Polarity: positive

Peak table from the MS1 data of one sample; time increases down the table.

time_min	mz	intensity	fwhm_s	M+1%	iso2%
3.97	186.959	3.8e1	9	-	-
3.97	117.962	8.1e0	3	-	-
3.98	758.223	2.5e1	4	-	-
3.98	143.034	6.7e0	5	-	-
3.99	102.012	1.7e1	4	-	-
4.00	111.990	1.5e1	4	-	-
4.01	114.970	1.9e1	11	-	-
4.01	112.962	1.4e1	7	-	-
4.02	158.008	2.7e1	6	-	-
4.02	110.020	1.4e1	11	-	-
4.02	635.282	6.1e0	3	-	-
4.03	338.062	2.2e1	3	-	-
4.03	632.293	1.4e1	4	-	-
4.03	139.993	9.2e0	4	-	-
4.03	610.266	1.9e1	3	-	-
4.03	102.016	1.3e1	5	-	-
4.04	111.018	3.7e1	5	-	-
4.04	653.802	1.9e1	2	-	-
4.04	169.979	1.6e1	5	-	-
4.04	127.076	1.4e1	2	-	-
4.06	111.984	1.8e1	3	-	-
4.06	241.889	6.5e0	4	-	-
4.08	587.137	4.4e1	2	-	-
4.08	112.017	2.1e1	8	-	-
4.08	433.118	1.6e1	3	-	-
4.08	154.989	1.4e1	11	-	-
4.08	708.046	6.8e0	4	-	-
4.09	566.471	1.9e1	3	-	-
4.10	787.214	4.4e1	4	-	-
4.11	1180.143	6.1e0	3	-	-
4.12	293.064	4.3e1	5	-	-
4.13	610.255	2.3e1	4	-	-
4.14	643.165	8.1e0	2	-	-
4.15	691.654	2.0e1	3	-	-
4.15	112.020	2.0e1	7	-	-
4.16	158.004	2.4e1	6	-	-
4.16	957.149	2.0e1	5	-	-
4.16	112.014	1.3e1	4	-	-
4.17	610.267	3.1e1	3	-	-
4.17	901.147	2.1e1	3	-	-
4.18	1130.301	4.1e1	2	-	-
4.18	591.603	3.5e1	3	-	-
4.18	592.610	3.1e1	4	-	-
4.18	310.037	2.5e1	4	-	-
4.18	589.113	1.9e1	4	-	-
4.18	558.041	1.1e1	2	-	-
4.19	603.102	2.2e1	4	-	-
4.19	1151.278	1.8e1	3	-	-
4.19	636.070	1.0e1	5	-	-
4.19	143.037	9.1e0	4	-	-
4.21	186.960	3.9e1	2	-	-
4.21	337.050	1.1e1	3	-	-
4.22	111.983	2.4e1	5	-	-
4.22	159.099	1.5e1	4	-	-
4.22	171.993	1.2e1	8	-	-
4.23	110.018	1.3e1	4	-	-
4.23	117.936	9.1e0	6	-	-
4.24	114.971	1.7e1	4	-	-
4.24	130.008	1.6e1	11	-	-
4.24	115.969	1.2e1	7	-	-
4.24	241.886	1.0e1	4	-	-
4.26	154.990	1.1e1	5	-	-
4.28	110.021	1.2e1	6	-	-
4.28	154.992	1.2e1	5	-	-
4.28	235.962	7.9e0	2	-	-
4.30	566.143	2.4e1	3	-	-
4.30	529.044	4.6e1	3	-	-
4.30	552.308	3.0e1	3	-	-
4.30	1212.293	1.4e1	4	-	-
4.31	945.130	1.7e1	4	-	-
4.32	143.049	5.1e0	4	-	-
4.33	116.973	6.1e0	4	-	-
4.34	102.015	1.2e1	3	-	-
4.35	593.149	1.6e1	4	-	-
4.35	114.971	1.2e1	11	-	-
4.36	112.958	1.4e1	8	-	-
4.36	139.986	1.3e1	3	-	-
4.37	141.960	4.3e1	12	-	-
4.37	158.003	2.8e1	7	-	-
4.37	139.017	7.1e0	3	-	-
4.38	145.932	1.5e1	5	-	-
4.38	156.967	1.0e1	6	-	-
4.38	117.936	8.1e0	5	-	-
4.40	141.964	3.8e1	4	-	-
4.41	664.066	3.0e1	5	-	-
4.41	665.069	2.2e1	4	-	-
4.41	577.149	2.1e1	6	-	-
4.41	130.011	1.0e1	4	-	-
4.41	814.145	1.0e1	3	-	-
4.42	643.160	7.1e0	4	-	-
4.43	647.153	4.8e1	3	-	-
4.43	340.048	3.2e1	4	-	-
4.43	559.054	3.1e1	5	-	-
4.43	649.134	2.3e1	3	-	-
4.43	1305.282	2.0e1	3	-	-
4.43	839.135	6.5e0	5	-	-
4.44	1464.267	3.5e1	3	-	-
4.44	623.122	1.9e1	3	-	-
4.44	177.053	1.8e1	4	-	-
4.44	143.964	1.2e1	5	-	-
4.46	579.174	4.3e1	3	-	-
4.46	535.143	6.1e0	3	-	-
4.49	579.166	4.7e1	2	-	-
4.49	115.967	1.9e1	5	-	-
4.49	738.080	9.8e0	5	-	-
4.50	110.021	1.8e1	9	-	-
4.50	184.985	8.0e0	5	-	-
4.51	483.245	4.7e1	4	-	-
4.51	141.963	4.4e1	4	-	-
4.51	169.974	1.7e1	3	-	-
4.52	611.163	3.3e1	7	-	-
4.52	358.305	7.9e0	3	-	-
4.52	801.222	4.8e1	3	-	-
4.52	593.159	3.0e1	5	-	-
4.52	374.227	1.8e1	3	-	-
4.54	777.082	2.3e1	2	-	-
4.54	102.009	9.9e0	3	-	-
4.55	682.133	4.7e1	3	-	-
4.55	613.163	7.1e0	4	-	-
4.56	169.982	2.0e1	4	-	-
4.56	130.008	1.4e1	9	-	-
4.57	496.214	1.5e1	4	-	-
4.57	435.130	2.0e1	3	-	-
4.57	147.049	1.2e1	3	-	-
4.57	139.982	8.1e0	6	-	-
4.58	110.016	2.0e1	4	-	-
4.58	100.509	1.5e1	8	-	-
4.59	757.203	3.6e1	4	-	-
4.59	609.188	2.7e1	7	-	-
4.61	182.966	1.2e1	3	-	-
4.62	347.170	2.9e1	2	-	-
4.62	111.982	2.7e1	8	-	-
4.62	145.930	2.0e1	8	-	-
4.62	171.994	1.5e1	9	-	-
4.63	158.005	2.4e1	18	-	-
4.63	163.129	1.2e1	3	-	-
4.63	112.018	1.8e1	11	-	-
4.63	169.979	1.4e1	4	-	-
4.64	767.149	2.2e1	4	-	-
4.64	481.226	1.9e1	3	-	-
4.64	139.987	7.1e0	5	-	-
4.65	117.935	1.0e1	6	-	-
4.66	233.079	2.5e1	3	-	-
4.66	559.156	2.1e1	3	33	-
4.66	607.163	1.9e1	4	-	-
4.66	142.970	9.1e0	4	-	-
4.67	612.176	7.1e0	4	-	-
4.68	704.248	4.8e1	3	-	-
4.68	609.176	4.2e1	4	-	-
4.69	130.010	1.2e1	5	-	-
4.73	143.961	1.1e1	5	-	-
4.74	625.168	2.3e1	4	-	-
4.74	285.055	1.2e1	4	-	-
4.74	316.049	1.9e1	5	-	-
4.74	100.506	8.1e0	6	-	-
4.75	169.979	2.1e1	3	-	-
4.77	655.181	3.5e1	4	-	-
4.77	111.986	2.2e1	4	-	-
4.77	596.177	1.7e1	5	-	-
4.77	437.992	1.4e1	2	-	-
4.79	110.018	1.5e1	4	-	-
4.79	186.959	4.6e1	40	-	-
4.79	112.962	2.0e1	9	-	-
4.79	303.891	7.1e0	4	-	-
4.79	208.942	6.4e0	4	-	-
4.80	241.881	9.1e0	5	-	-
4.81	130.012	1.9e1	5	-	-
4.81	112.957	1.4e1	5	-	-
4.82	102.013	1.8e1	5	-	-
4.82	131.973	7.1e0	4	-	-
4.83	112.015	2.4e1	13	-	-
4.83	115.967	1.5e1	11	-	-
4.83	184.988	8.1e0	5	-	-
4.84	158.003	3.0e1	18	-	-
4.85	596.177	1.9e1	4	-	-
4.85	679.089	3.5e1	4	-	-
4.85	828.678	1.6e1	3	-	-
4.85	858.120	1.2e1	4	-	-
4.86	823.198	4.2e1	2	-	-
4.86	375.007	3.1e1	4	-	-
4.86	679.109	2.9e1	5	-	-
4.86	624.276	2.2e1	4	-	-
4.86	1656.355	1.6e1	2	-	-
4.87	813.171	3.1e1	5	-	-
4.87	810.142	2.3e1	4	-	-
4.87	817.232	1.3e1	6	-	-
4.89	648.071	4.3e1	4	-	-
4.89	195.066	2.0e1	3	-	-
4.89	870.119	1.4e1	3	-	-
4.89	779.137	1.3e1	3	-	-
4.90	648.079	3.6e1	3	-	-
4.90	798.165	3.4e1	4	-	-
4.90	774.449	3.1e1	4	-	-
4.90	824.616	2.5e1	3	52	-
4.90	785.182	2.4e1	4	-	-
4.90	809.152	2.2e1	2	-	-
4.90	414.069	2.1e1	4	62	-
4.90	159.965	1.4e1	3	-	-
4.90	413.575	1.8e1	4	-	-
4.90	479.114	8.1e0	6	-	-
